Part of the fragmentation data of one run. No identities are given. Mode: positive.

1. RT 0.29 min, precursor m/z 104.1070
104.107:999; 87.043:111; 86.060:48

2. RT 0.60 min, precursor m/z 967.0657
922.014:999; 923.015:236; 789.993:167; 289.086:91; 311.072:65; 321.923:57
677.986:44; 924.016:41; 246.924:38; 440.976:37; 565.950:37; 678.981:35
360.957:32; 330.943:31

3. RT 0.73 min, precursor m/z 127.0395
127.040:999; 84.958:220; 109.030:176; 102.973:172; 117.005:120; 108.047:96
120.979:96; 100.990:92; 80.992:68; 118.943:48

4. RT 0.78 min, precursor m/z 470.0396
234.992:999; 361.016:956; 447.023:904; 229.084:740; 240.981:711; 429.012:650
216.977:581; 343.012:500; 252.996:375; 198.965:366; 283.006:331; 168.964:267
430.025:250; 258.993:233; 294.993:224; 359.029:224; 268.976:215; 320.997:211
369.006:202; 238.291:172; 250.966:172; 195.122:168

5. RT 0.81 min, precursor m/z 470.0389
234.991:999; 361.023:754; 447.019:739; 216.979:643; 198.968:494; 252.978:375
240.981:356; 158.974:310; 180.961:299; 429.012:249; 200.986:237; 170.977:210
184.951:191; 302.983:191; 362.032:188; 162.970:180; 294.978:176; 204.985:172
270.985:161; 239.974:149; 176.986:142; 470.036:142

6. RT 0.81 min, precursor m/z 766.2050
375.093:999; 127.039:803; 397.075:354; 376.097:126; 392.119:101; 169.051:88
235.057:65; 145.051:46; 231.046:46; 398.076:37; 353.081:36; 392.167:34
405.063:34; 85.025:32; 139.025:32; 460.733:32; 304.191:31; 584.984:31

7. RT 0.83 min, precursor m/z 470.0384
361.024:999; 362.027:732; 234.987:707; 216.982:679; 198.968:666; 447.020:579
429.005:559; 343.012:522; 240.982:432; 302.984:350; 252.976:341; 229.091:312
158.974:275; 320.988:271; 282.987:243; 214.983:234; 431.021:226; 427.004:214
341.019:210; 294.983:206; 448.016:206; 176.983:197

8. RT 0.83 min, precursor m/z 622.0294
622.028:999; 540.007:258; 475.999:110; 397.073:86; 288.881:66; 457.970:54
247.156:51; 145.047:47; 578.389:47; 139.038:45; 320.728:45; 175.980:44
267.945:44; 311.947:44; 353.955:42; 398.055:42; 216.981:41; 321.143:41
517.751:41; 248.916:35; 559.022:35; 309.955:32

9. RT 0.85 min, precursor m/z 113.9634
113.963:999; 75.027:346; 90.950:277; 108.959:198; 100.942:119

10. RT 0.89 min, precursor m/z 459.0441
229.088:999; 431.051:331; 219.018:269; 237.032:213; 387.061:164; 127.038:152
327.045:142; 230.011:139; 256.046:133; 292.006:118; 158.997:99; 200.994:99
236.996:99; 252.978:99; 381.069:93; 102.970:87; 278.078:87; 363.059:87
370.992:87; 345.029:80; 399.087:77; 187.038:74

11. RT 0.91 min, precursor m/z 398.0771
398.078:999; 353.081:352; 127.039:237; 271.044:167; 337.111:139; 240.086:118
308.024:104; 212.939:97; 378.975:94; 169.080:91; 198.076:91; 114.055:80
311.079:80; 377.024:80; 375.209:70; 309.017:66; 313.105:66; 149.024:63
223.015:63; 293.046:63; 337.086:63; 338.124:63

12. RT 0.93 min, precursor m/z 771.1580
397.076:999; 399.124:223; 398.084:146; 127.038:117; 375.099:105; 179.070:80
401.138:69; 128.042:68; 396.997:67; 129.047:57; 374.826:51; 376.084:50
399.071:49; 339.088:48; 147.044:40; 400.132:37; 473.573:37; 203.790:36
341.121:35; 375.064:35; 399.220:35; 726.946:35

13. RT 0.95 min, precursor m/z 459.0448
229.089:999; 431.047:508; 237.026:248; 219.008:130; 327.042:130; 387.062:116
230.086:110; 238.028:102; 449.059:102; 363.063:99; 394.059:99; 180.050:96
345.047:90; 440.970:85; 131.050:79; 159.041:76; 435.195:76; 151.034:73
185.000:73; 357.931:73; 409.109:73; 122.070:71

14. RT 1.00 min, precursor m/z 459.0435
229.085:999; 431.046:321; 219.021:287; 387.056:248; 230.086:217; 260.159:187
201.009:156; 397.062:152; 175.035:143; 400.097:130; 208.946:126; 231.090:122
257.048:117; 345.047:117; 363.019:113; 431.521:113; 327.045:109; 151.043:104
236.979:104; 371.019:104; 457.025:104; 159.046:100

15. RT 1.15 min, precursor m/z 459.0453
229.086:999; 431.052:903; 363.063:619; 345.051:313; 177.009:259; 189.006:213
219.018:209; 387.061:192; 346.043:171; 449.061:171; 127.038:167; 200.046:150
254.995:150; 110.967:138; 230.099:125; 231.089:125; 159.004:121; 170.992:117
255.032:117; 237.029:113; 298.028:113; 297.004:109

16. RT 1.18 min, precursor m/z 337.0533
337.053:999; 305.248:30; 319.041:28; 156.037:27; 315.103:23; 335.125:23
127.031:20; 227.125:18; 214.954:16; 109.021:14; 303.926:14; 187.037:13
321.024:12; 171.029:10; 159.034:10

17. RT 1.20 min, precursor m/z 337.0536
337.053:999; 127.042:23; 105.031:21; 99.044:18; 319.037:18; 197.016:17
321.089:17; 318.133:16; 141.059:16; 217.050:14; 183.044:14; 163.035:13
213.025:13; 187.017:11; 291.053:11; 310.905:10; 168.924:7; 334.029:7

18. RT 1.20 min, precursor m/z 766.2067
127.039:999; 375.092:980; 397.074:409; 376.095:146; 392.119:118; 169.049:81
151.039:65; 128.043:61; 231.049:56; 398.079:52; 377.091:41; 145.051:41

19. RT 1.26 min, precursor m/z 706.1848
127.039:999; 397.075:737; 375.093:677; 392.118:158; 376.093:124; 169.048:118
128.041:110; 105.037:94; 297.064:92; 375.054:91; 397.007:81; 332.102:62
363.056:53; 151.037:48; 667.093:46; 147.027:45; 145.046:44; 339.069:44
193.046:43; 316.062:42; 148.157:38; 353.090:38

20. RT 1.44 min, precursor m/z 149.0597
149.061:999; 142.989:114; 102.034:99; 136.075:84; 77.025:67; 84.959:67
121.103:64; 125.005:47; 130.010:30

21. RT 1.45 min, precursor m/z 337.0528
337.052:999; 127.038:40; 319.298:33; 87.011:24; 323.701:24; 293.157:22
319.048:21; 321.087:21; 160.979:19; 231.032:19; 229.087:18; 241.155:18
320.167:18; 155.087:17; 191.121:17; 199.098:17; 133.103:17; 176.979:16
210.986:15; 131.050:14; 147.030:14; 172.050:12

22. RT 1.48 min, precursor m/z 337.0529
337.053:999; 147.044:74; 199.096:44; 319.033:42; 85.032:39; 105.036:39
197.006:37; 315.035:37; 176.071:36; 120.045:30; 169.063:30; 203.177:30
145.051:29; 142.961:27; 171.009:27; 125.096:26; 172.955:26; 187.035:25
205.080:25; 212.012:25; 121.063:24; 179.057:24

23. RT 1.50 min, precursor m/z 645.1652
331.100:999; 332.101:127; 297.060:105; 337.104:78; 105.034:74; 337.054:61
315.071:45

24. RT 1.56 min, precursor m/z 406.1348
177.055:999; 145.030:228; 178.062:100; 199.039:73; 127.036:56; 159.029:56
141.056:45; 117.030:39; 105.017:39; 233.024:33; 109.029:31

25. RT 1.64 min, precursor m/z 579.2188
265.155:999; 177.055:746; 266.157:162; 145.029:77; 178.058:67; 248.127:41

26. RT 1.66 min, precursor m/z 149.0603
149.061:999; 117.035:118; 120.054:93; 135.045:59; 130.091:57; 107.087:51
130.004:51; 133.098:40

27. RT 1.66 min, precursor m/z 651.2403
265.155:999; 177.056:753; 337.051:689; 266.160:274; 178.058:117; 338.062:115
477.075:93; 337.013:75; 139.040:73; 338.101:70; 225.947:67; 248.130:66
169.097:64; 279.048:62; 651.242:58; 149.063:56; 167.076:56; 263.093:56
351.076:56; 594.944:56; 187.975:54; 441.035:54

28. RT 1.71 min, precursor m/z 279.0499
105.034:999; 217.021:129; 106.039:115; 261.096:97; 237.973:94; 267.047:94
106.052:87; 279.053:87; 150.024:84; 257.062:84; 97.030:80; 205.042:73
221.106:73; 134.098:70; 256.068:70; 237.028:66; 259.086:66; 156.081:63
184.073:63; 260.097:63; 255.018:59; 260.188:56

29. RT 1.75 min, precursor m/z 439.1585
439.157:999; 177.054:111; 201.034:40; 243.082:39; 355.065:35; 424.153:34
203.051:33; 147.022:31; 276.116:30; 279.968:30; 127.041:28; 139.039:28
230.115:26; 169.119:25; 256.135:25; 271.046:25; 355.168:25; 419.188:25
85.026:24; 129.108:24; 155.109:24; 436.668:23

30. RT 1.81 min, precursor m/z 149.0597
149.061:999; 130.083:90; 106.035:87; 117.031:84; 85.052:77; 95.052:77
78.046:70; 105.037:54

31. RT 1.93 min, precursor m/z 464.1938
464.192:999; 151.039:927; 152.109:478; 285.132:410; 211.097:343; 121.064:286
193.084:138; 154.053:125; 152.048:120; 168.075:113; 177.053:108; 196.072:97
125.060:94; 169.053:70; 267.118:65; 462.147:63; 149.105:60; 122.065:54
219.176:54; 179.062:53; 295.083:49; 151.973:46

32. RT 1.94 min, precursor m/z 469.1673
469.166:999; 232.068:136; 393.102:109; 127.038:92; 259.078:88; 438.154:58
202.088:53; 147.117:48; 183.164:44; 331.168:43; 185.045:41; 233.080:41
280.280:41; 375.088:41; 263.994:40; 181.041:35; 220.094:35; 120.080:32
467.182:32; 112.013:31; 229.080:31; 243.087:31

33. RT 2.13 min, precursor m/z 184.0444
159.971:999; 141.957:208; 113.962:191; 97.970:162; 160.977:162; 95.084:128
131.973:119; 98.970:115; 123.037:106; 155.088:106; 170.041:106; 177.986:98

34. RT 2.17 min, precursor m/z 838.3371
838.343:999; 388.162:221; 820.334:147; 285.134:141; 257.144:130; 369.048:125
233.058:119; 177.058:113; 179.099:113; 220.103:111; 175.036:105; 377.100:102
506.125:100; 399.093:94; 437.084:91; 586.281:91; 175.148:89; 470.236:89
554.200:89; 664.279:89; 161.027:83; 225.098:83

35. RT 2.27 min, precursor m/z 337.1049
337.105:999; 91.053:171; 127.037:161; 109.030:150; 145.053:105; 198.055:86
253.168:86; 306.121:75; 100.874:57; 159.095:55; 159.161:55; 231.052:55
321.063:54; 249.111:52; 161.000:50; 186.050:50; 307.105:50; 137.061:48
237.104:48; 251.122:48; 282.093:48; 152.114:46

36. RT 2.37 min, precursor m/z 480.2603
480.259:999; 121.065:361; 152.107:315; 149.096:153; 251.067:135; 293.133:80
197.075:76; 153.114:74; 177.048:73; 298.143:68; 193.090:67; 237.073:67
311.158:62; 85.028:56; 92.061:56; 390.143:54; 127.042:52; 167.106:52
241.078:52; 341.118:52; 478.263:52; 329.159:51

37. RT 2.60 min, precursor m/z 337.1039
337.102:999; 177.056:161; 321.094:94; 242.051:58; 269.047:56; 251.029:55
112.991:53; 167.074:53; 289.124:51; 109.102:49; 178.019:49; 184.095:48
333.079:46; 173.977:44; 286.048:42; 318.123:42; 129.072:41; 150.062:41
311.858:41; 320.148:41; 135.114:39; 141.012:39

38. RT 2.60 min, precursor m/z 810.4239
810.427:999; 347.071:230; 808.336:203; 807.195:127; 325.112:116; 807.296:89
808.232:89; 321.003:86; 227.053:83; 165.094:81; 207.066:78; 127.039:73
249.115:68; 765.412:68; 808.183:66; 236.253:63; 129.100:61; 595.177:59
354.099:58; 178.055:56; 355.098:56; 383.055:54

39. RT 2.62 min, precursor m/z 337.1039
337.103:999; 177.055:219; 249.115:148; 321.108:104; 297.042:90; 217.040:78
167.075:73; 276.058:73; 191.019:66; 232.002:66; 167.050:64; 173.048:64
237.105:64; 97.030:61; 320.083:61; 175.037:59; 243.036:59; 248.162:59
250.108:57; 173.980:54; 322.029:54; 197.974:52

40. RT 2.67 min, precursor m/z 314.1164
149.060:999; 147.044:613; 296.128:356; 149.035:224; 311.095:200; 265.097:186
171.048:122; 159.073:115; 254.093:115; 187.042:112; 229.072:108; 198.089:105
300.125:105; 110.007:95; 132.083:88; 95.049:85; 105.024:81; 132.054:81
191.034:78; 225.058:78; 283.162:78; 306.054:78

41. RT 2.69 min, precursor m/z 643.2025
355.116:999; 201.055:497; 177.055:474; 356.123:326; 337.105:167; 325.104:146
305.081:139; 517.177:123; 127.039:112; 119.049:101; 179.068:101; 347.082:101
231.067:77; 203.066:72; 290.054:72; 326.120:72; 641.222:69; 162.062:68
202.060:63; 151.039:62; 276.124:62; 476.269:58

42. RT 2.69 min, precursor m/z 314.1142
149.059:999; 150.062:253; 105.036:205; 283.047:136; 257.099:133; 296.130:114
194.044:101; 170.097:89; 200.053:82; 203.015:82; 177.051:76; 285.035:76
244.999:73; 275.074:70; 87.053:60; 227.064:60; 163.038:57; 229.093:57
304.112:57; 119.048:54; 145.030:54; 161.063:54

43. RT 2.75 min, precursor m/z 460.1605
337.109:999; 355.120:545; 460.157:493; 201.054:471; 147.042:366; 305.086:310
137.058:297; 341.097:297; 229.084:288; 177.058:284; 325.112:284; 293.080:279
306.091:270; 338.131:244; 167.080:218; 233.061:214; 442.163:201; 252.103:196
269.089:196; 395.107:170; 435.706:166; 317.059:161

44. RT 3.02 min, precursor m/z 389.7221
389.723:999; 375.723:202; 340.211:156; 354.202:104; 254.164:81; 376.227:76
351.214:47; 381.205:36; 86.096:34; 185.104:34; 291.681:31; 130.064:29
159.092:29; 340.707:29; 138.126:24; 341.212:24; 255.168:23; 367.722:23
377.096:21; 160.096:21; 255.138:19; 258.851:19

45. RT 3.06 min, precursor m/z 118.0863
118.085:999; 91.056:101

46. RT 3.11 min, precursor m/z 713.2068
713.203:999; 207.064:213; 355.123:178; 177.051:170; 516.123:165; 337.104:124
517.159:76; 303.090:73; 233.059:70; 153.056:63; 127.042:57; 308.104:56
488.095:54; 554.237:51; 201.054:48; 373.130:47; 339.123:46; 131.051:44
175.077:44; 338.106:44; 363.107:44; 370.151:42

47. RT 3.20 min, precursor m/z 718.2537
387.144:999; 209.081:886; 191.072:658; 388.151:226; 151.039:190; 181.050:172
137.060:158; 417.157:158; 210.082:142; 355.118:86; 177.057:82; 149.061:79
181.091:75; 163.076:75; 369.137:72; 167.070:65; 716.338:61; 263.090:59
192.076:57; 229.084:56; 131.050:54; 337.104:54

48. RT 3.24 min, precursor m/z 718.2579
209.080:999; 387.145:674; 191.072:471; 151.039:291; 388.151:166; 177.053:155
137.060:141; 355.120:133; 181.050:112; 149.059:109; 167.070:101; 325.104:99
279.064:94; 152.044:87; 163.034:85; 471.145:80; 207.065:79; 337.102:76
173.060:75; 181.086:75; 718.261:73; 487.176:72

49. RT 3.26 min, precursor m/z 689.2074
401.123:999; 205.048:730; 207.062:515; 177.053:375; 563.185:342; 383.111:302
369.101:281; 151.040:271; 191.070:254; 147.045:188; 223.062:188; 303.084:188
402.131:179; 689.210:179; 206.053:171; 167.071:169; 387.142:165; 193.051:150
175.040:146; 331.087:140; 209.079:138; 297.113:129

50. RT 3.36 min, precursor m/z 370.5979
207.064:999; 175.041:742; 351.105:260; 147.043:225; 335.094:215; 201.056:127
259.104:111; 91.054:107; 176.078:104; 326.078:104; 206.072:98; 347.018:98
266.090:88; 343.003:88; 128.061:81; 273.046:81; 103.043:78; 171.060:78
359.975:78; 306.985:72; 164.051:68; 208.073:68

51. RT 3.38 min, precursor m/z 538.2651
503.228:999; 161.063:737; 207.063:372; 457.221:354; 177.053:280; 407.204:276
175.075:255; 199.141:216; 441.230:216; 459.229:213; 383.180:209; 299.092:188
325.101:184; 442.224:177; 189.091:163; 289.124:159; 133.103:156; 177.129:156
229.125:156; 259.172:156; 283.131:156; 217.160:152

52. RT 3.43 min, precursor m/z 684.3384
684.337:999; 183.147:286; 177.055:210; 137.059:207; 293.132:207; 181.049:186
249.114:131; 401.122:131; 474.207:129; 417.182:124; 120.080:122; 603.165:119
369.091:114; 402.122:107; 563.188:107; 146.057:105; 325.121:105; 429.183:102
343.114:100; 179.067:98; 456.210:98; 457.139:98

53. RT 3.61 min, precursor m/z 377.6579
377.659:999; 360.152:68; 354.149:58; 340.658:45; 355.138:44; 368.665:44
369.165:43; 307.132:39; 298.119:36; 354.657:33; 309.134:30; 198.061:29
251.114:27; 262.117:27; 323.671:27; 275.098:26; 346.145:26; 195.099:25
245.110:25; 253.115:25; 292.115:25; 105.037:24

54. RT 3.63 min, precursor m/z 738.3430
738.344:999; 207.064:111; 325.105:108; 692.338:89; 337.100:78; 175.033:70
399.211:64; 736.355:63; 708.340:61; 720.323:61; 202.096:60; 690.317:57
480.226:53; 355.102:52; 417.108:52; 307.087:51; 398.189:49; 167.071:48
362.656:46; 716.730:46; 735.132:45; 371.118:44

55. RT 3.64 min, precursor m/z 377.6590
377.657:999; 268.068:146; 313.138:143; 362.666:131; 238.105:113; 351.123:104
107.046:92; 263.115:92; 98.978:89; 306.128:86; 129.072:83; 236.066:83
305.138:80; 360.111:80; 360.148:77; 283.097:68; 260.104:62; 240.035:59
354.214:59; 262.065:56; 354.664:56; 187.075:54

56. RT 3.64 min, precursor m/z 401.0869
105.033:999; 311.095:143; 313.106:93; 293.077:90; 153.055:87; 225.079:82
279.052:76; 323.085:76; 339.136:76; 390.858:76; 95.052:73; 97.067:73
341.145:73; 147.040:67; 207.011:67; 388.117:64; 145.051:61; 238.036:61
353.100:61; 119.051:58; 370.011:58; 124.051:55

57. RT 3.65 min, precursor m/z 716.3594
716.358:999; 207.063:265; 337.112:221; 177.051:215; 341.186:184; 367.119:184
254.114:165; 698.355:159; 386.121:156; 688.395:156; 369.103:140; 455.277:137
170.139:134; 482.264:134; 297.063:131; 335.091:131; 137.061:128; 313.242:125
272.138:121; 196.057:112; 235.140:112; 385.125:109

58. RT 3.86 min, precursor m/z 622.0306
622.027:999; 245.942:133; 207.066:111; 137.066:86; 229.127:86; 540.018:85
385.226:83; 148.055:73; 361.227:73; 580.197:73; 287.293:71; 367.121:71
539.967:71; 559.180:71; 619.206:67; 224.923:65; 373.966:63; 477.984:63
266.104:61; 147.047:60; 325.119:58; 366.141:58

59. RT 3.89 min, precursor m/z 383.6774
383.677:999; 374.671:119; 360.676:37; 369.681:33; 354.674:32; 375.672:22
330.656:19; 369.178:18; 247.103:18; 192.074:16; 187.083:16; 326.167:16
323.971:15; 359.669:15; 227.102:15; 368.185:15; 368.746:15; 370.670:15
376.682:14; 216.103:14; 166.052:13; 107.050:12

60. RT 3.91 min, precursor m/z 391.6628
391.665:999; 382.664:405; 107.048:93; 321.115:91; 236.771:89; 320.145:80
217.993:78; 359.138:74; 167.163:70; 260.138:68; 259.101:66; 317.106:66
382.153:66; 369.087:65; 369.352:65; 368.663:63; 377.162:63; 361.056:61
187.099:59; 196.046:59; 222.011:59; 239.010:59

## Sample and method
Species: Citrus sinensis
Mass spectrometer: maXis 4G
Preparation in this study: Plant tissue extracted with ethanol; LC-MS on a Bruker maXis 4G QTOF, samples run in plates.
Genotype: rootstock: Swingle
Hlb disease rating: 2.5
Material: Budwood
Health: Unclassified
Strain: Valencia
Study: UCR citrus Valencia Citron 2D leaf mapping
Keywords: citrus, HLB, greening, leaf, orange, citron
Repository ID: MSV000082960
